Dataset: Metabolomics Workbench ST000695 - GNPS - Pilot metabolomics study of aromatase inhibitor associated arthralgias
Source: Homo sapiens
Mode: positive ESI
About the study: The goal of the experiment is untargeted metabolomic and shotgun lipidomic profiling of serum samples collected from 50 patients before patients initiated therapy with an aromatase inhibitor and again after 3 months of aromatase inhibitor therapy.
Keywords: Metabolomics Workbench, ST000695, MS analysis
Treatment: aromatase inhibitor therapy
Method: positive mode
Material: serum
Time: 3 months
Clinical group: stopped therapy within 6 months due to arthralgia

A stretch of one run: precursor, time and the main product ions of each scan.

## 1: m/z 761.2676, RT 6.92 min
strong (>30%): 184.073
medium (5-30%): 185.076 125.000

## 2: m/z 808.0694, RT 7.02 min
strong (>30%): 787.602 786.599 184.073 788.605
medium (5-30%): 185.076

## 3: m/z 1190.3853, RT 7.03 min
strong (>30%): 786.601 808.581 1190.379 810.598
medium (5-30%): 760.579 787.598 184.073 811.597 774.605 772.611

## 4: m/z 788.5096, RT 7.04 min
strong (>30%): 184.073 185.077
medium (5-30%): 186.078 786.074

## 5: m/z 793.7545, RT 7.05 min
strong (>30%): 652.537 184.073
medium (5-30%): 786.596 787.607 651.540
weak (<5%): 783.579 760.587 185.077 782.584

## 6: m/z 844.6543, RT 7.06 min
strong (>30%): 786.601
medium (5-30%): 844.652 184.074

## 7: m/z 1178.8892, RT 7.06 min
strong (>30%): 786.598
medium (5-30%): 810.602 760.586 787.605 761.586 811.601 184.074
weak (<5%): 784.579 788.605

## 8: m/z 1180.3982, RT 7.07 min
strong (>30%): 786.601 787.604
medium (5-30%): 788.606 184.073

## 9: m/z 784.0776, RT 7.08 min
strong (>30%): 184.073
medium (5-30%): 762.592 185.076 761.589

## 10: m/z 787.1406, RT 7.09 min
strong (>30%): 184.073
medium (5-30%): 125.000
weak (<5%): 784.077

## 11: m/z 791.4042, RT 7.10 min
strong (>30%): 184.073 787.602 185.076 186.079
medium (5-30%): 760.579 786.614 503.342 187.082 786.581 789.074

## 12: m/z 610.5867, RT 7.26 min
strong (>30%): 610.587
medium (5-30%): 575.494 59.062
weak (<5%): 534.523 593.511 338.277 355.072 312.259 337.272 339.278

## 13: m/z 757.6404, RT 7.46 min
strong (>30%): 739.624 577.577 184.072
medium (5-30%): 616.565 559.564 236.238 237.240 576.575 425.311 264.267

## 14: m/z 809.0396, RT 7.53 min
strong (>30%): 790.654 788.615 184.073 628.601
medium (5-30%): 749.560 789.619 262.253 625.570 264.267 610.589

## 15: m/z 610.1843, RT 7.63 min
strong (>30%): 610.184 355.070 575.503
medium (5-30%): 313.274 337.274 281.051 221.084 339.290 311.258 266.998

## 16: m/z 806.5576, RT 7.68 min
strong (>30%): 806.569
medium (5-30%): 184.073
weak (<5%): 747.489 748.610 623.503 665.577 185.080

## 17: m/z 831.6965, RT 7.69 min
strong (>30%): 831.694 773.650
medium (5-30%): 184.073

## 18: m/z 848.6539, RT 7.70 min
strong (>30%): 848.652
medium (5-30%): 184.073 790.619
weak (<5%): 789.614

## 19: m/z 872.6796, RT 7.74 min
strong (>30%): 814.632
medium (5-30%): 184.073

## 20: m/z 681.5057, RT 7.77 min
strong (>30%): 664.456
medium (5-30%): 608.389 552.331 496.269 495.263
weak (<5%): 551.327

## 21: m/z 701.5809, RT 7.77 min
strong (>30%): 701.577
medium (5-30%): 59.062
weak (<5%): 184.075 281.050

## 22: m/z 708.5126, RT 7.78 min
strong (>30%): 708.508 663.452
medium (5-30%): 607.390 667.238 551.329 495.263
weak (<5%): 439.201 651.220

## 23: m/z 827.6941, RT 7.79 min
strong (>30%): 809.667 647.617 629.606 184.074
medium (5-30%): 264.269 768.509 185.074 665.624
weak (<5%): 769.581 265.271

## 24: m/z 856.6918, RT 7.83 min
strong (>30%): 798.633
medium (5-30%): 184.074

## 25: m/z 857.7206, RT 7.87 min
strong (>30%): 799.663
medium (5-30%): 184.073 857.709

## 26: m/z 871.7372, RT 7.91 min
strong (>30%): 813.685
medium (5-30%): 184.074 871.735

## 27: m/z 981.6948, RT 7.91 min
strong (>30%): 787.669
medium (5-30%): 981.694 184.073

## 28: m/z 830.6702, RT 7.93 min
strong (>30%): 772.618 830.669
medium (5-30%): 184.073

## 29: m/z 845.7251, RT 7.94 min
strong (>30%): 787.666
medium (5-30%): 184.073 845.717
weak (<5%): 787.591

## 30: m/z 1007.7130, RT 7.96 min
strong (>30%): 813.681
medium (5-30%): 1007.711 184.073

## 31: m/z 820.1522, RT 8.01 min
strong (>30%): 820.150
medium (5-30%): 761.584 790.608
weak (<5%): 184.073 760.615 817.510 790.124 813.682 604.599 587.594

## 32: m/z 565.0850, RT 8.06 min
strong (>30%): 371.055
medium (5-30%): 195.037 329.007 565.086
weak (<5%): 310.998 268.952

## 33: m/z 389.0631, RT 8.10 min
strong (>30%): 195.036
medium (5-30%): 116.968 371.057
weak (<5%): 389.067

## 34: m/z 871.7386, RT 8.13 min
strong (>30%): 813.681
medium (5-30%): 871.732 184.073

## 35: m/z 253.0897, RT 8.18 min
strong (>30%): 195.036 116.968 59.063
medium (5-30%): 253.090
weak (<5%): 134.979

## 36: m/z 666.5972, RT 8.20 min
strong (>30%): 648.635 649.282 366.308 603.597 618.600 340.293 367.302 648.611
medium (5-30%): 630.624 262.258

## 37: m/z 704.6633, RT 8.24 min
strong (>30%): 704.664
medium (5-30%): 184.075 628.589 59.063
weak (<5%): 646.606 185.079

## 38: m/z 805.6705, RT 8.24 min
strong (>30%): 184.073 801.683
medium (5-30%): 186.076 787.650 59.063 786.604 750.591 787.683 187.073 746.598

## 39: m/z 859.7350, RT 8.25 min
strong (>30%): 801.681
medium (5-30%): 184.073 859.724

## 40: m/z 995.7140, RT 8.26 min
strong (>30%): 801.682
medium (5-30%): 995.711 184.072

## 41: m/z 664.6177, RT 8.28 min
strong (>30%): 629.546 646.612 664.616
medium (5-30%): 339.289 264.268 647.540 628.606 365.307 337.270 367.318

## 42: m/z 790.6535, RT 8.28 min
strong (>30%): 790.651
medium (5-30%): 491.371 601.517 493.386 184.073
weak (<5%): 773.629 185.077 575.502

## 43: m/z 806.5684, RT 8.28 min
strong (>30%): 806.562
medium (5-30%): 184.072 747.501
weak (<5%): 623.503 765.588 601.536 575.493 801.663 801.707 748.628

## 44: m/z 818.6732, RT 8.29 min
strong (>30%): 818.664
medium (5-30%): 760.584 184.074 801.685
weak (<5%): 813.675 783.639 815.976 759.524 635.554 776.566

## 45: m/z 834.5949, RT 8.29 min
strong (>30%): 834.600
medium (5-30%): 184.072
weak (<5%): 775.511 776.655 775.556 195.040 651.581 693.614 651.545 823.651

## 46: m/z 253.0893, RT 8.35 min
strong (>30%): 195.036 116.968 59.063
medium (5-30%): 253.090

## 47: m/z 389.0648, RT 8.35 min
strong (>30%): 195.036
medium (5-30%): 116.968 371.054 389.062

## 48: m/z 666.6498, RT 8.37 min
strong (>30%): 666.640
medium (5-30%): 631.561 311.291 648.633 59.063
weak (<5%): 590.593 264.279 337.280 369.332 366.372

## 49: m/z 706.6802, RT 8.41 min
strong (>30%): 706.677 512.446
medium (5-30%): 689.571 59.064 184.071 512.481
weak (<5%): 643.629 84.084 648.631 688.453

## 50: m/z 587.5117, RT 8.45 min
strong (>30%): 550.631 587.510 59.064
medium (5-30%): 550.601 195.034 398.392

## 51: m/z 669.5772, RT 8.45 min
strong (>30%): 669.572
medium (5-30%): 59.063
weak (<5%): 651.651 195.038 624.633 624.596 60.065

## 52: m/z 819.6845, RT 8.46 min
strong (>30%): 761.590 184.074 815.691 185.077
medium (5-30%): 801.673 186.077 59.063 761.630 764.607 778.606

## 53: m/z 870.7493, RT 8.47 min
strong (>30%): 870.745 812.615
medium (5-30%): 794.683 812.687 632.634
weak (<5%): 184.074 794.711 59.062 812.654 810.654

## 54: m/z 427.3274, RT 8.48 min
strong (>30%): 427.327
medium (5-30%): 418.326 184.073 162.943
weak (<5%): 195.038 418.307 180.960 148.890 264.272

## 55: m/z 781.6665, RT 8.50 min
strong (>30%): 781.671
medium (5-30%): 598.485 576.512 59.062 721.528 722.486 184.068 722.558
weak (<5%): 746.599 282.279

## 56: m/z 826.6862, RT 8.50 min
strong (>30%): 815.698 493.389 184.073 467.373 778.604
medium (5-30%): 577.519 791.681 654.608 808.687 767.590

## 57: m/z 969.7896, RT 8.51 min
strong (>30%): 969.779
medium (5-30%): 195.035
weak (<5%): 775.630 116.966 59.063 837.676 282.283 493.380

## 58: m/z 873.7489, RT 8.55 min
strong (>30%): 815.698
medium (5-30%): 873.754 184.073

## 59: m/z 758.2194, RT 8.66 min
strong (>30%): 758.219
medium (5-30%): 281.051 429.090 503.107 184.072 355.071 341.020
weak (<5%): 415.033 299.064 221.084

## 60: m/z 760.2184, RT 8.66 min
strong (>30%): 760.220
medium (5-30%): 184.074
weak (<5%): 282.056 429.097 431.095 505.105 504.105 281.050 301.064 430.086
